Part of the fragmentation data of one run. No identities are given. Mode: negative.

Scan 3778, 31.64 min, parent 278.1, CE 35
113.0[4], 147.1[4], 164.0[70], 244.1[9], 261.1[100]

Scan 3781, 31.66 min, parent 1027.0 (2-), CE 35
505.4[10], 731.3[6], 820.5[8], 904.2[14], 913.0[22], 913.6[11], 922.0[29], 922.7[22], 943.4[12], 987.4[64], 988.6[17], 996.6[11], 1000.4[8], 1005.4[20], 1009.2[100], 1012.4[9], 1030.6[12], 1941.2[12]

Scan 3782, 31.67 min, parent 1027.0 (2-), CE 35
505.5[7], 602.3[6], 820.4[6], 904.0[10], 912.9[19], 922.0[42], 943.6[20], 987.5[79], 988.6[6], 996.1[22], 1004.6[11], 1005.4[14], 1009.0[100], 1009.6[7], 1012.6[13], 1030.5[21], 1900.1[6], 1942.0[9]

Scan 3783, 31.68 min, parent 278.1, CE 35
113.0[9], 164.0[72], 217.0[4], 244.2[9], 261.2[100]

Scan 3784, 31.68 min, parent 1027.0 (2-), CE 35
602.3[7], 913.3[22], 914.1[13], 922.3[27], 923.2[8], 943.4[7], 944.5[8], 987.5[61], 988.5[38], 996.7[19], 1000.5[14], 1004.5[7], 1005.7[19], 1009.5[100], 1010.3[24], 1013.2[7], 1030.5[15], 1999.0[9]

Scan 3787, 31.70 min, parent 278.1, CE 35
113.0[7], 147.0[3], 164.0[72], 217.2[4], 244.1[7], 261.1[100]

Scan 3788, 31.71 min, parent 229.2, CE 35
130.0[34], 185.1[100]

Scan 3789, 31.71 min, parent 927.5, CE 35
727.4[13], 771.3[15], 796.5[6], 865.4[15], 883.6[100], 897.4[3], 909.5[33], 910.5[4]

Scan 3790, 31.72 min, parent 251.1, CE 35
221.0[100]

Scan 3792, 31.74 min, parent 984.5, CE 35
535.3[4], 853.5[4], 909.5[3], 922.4[13], 940.5[100], 966.4[22]

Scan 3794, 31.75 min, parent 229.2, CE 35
130.0[37], 185.1[100]

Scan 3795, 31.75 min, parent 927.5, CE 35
727.3[7], 771.5[9], 796.5[3], 865.5[13], 883.5[100], 885.5[5], 905.5[4], 909.4[20]

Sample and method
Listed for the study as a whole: food metagenome, blank sample
MS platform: LTQ-FT (Thermo Fisher Scientific)
This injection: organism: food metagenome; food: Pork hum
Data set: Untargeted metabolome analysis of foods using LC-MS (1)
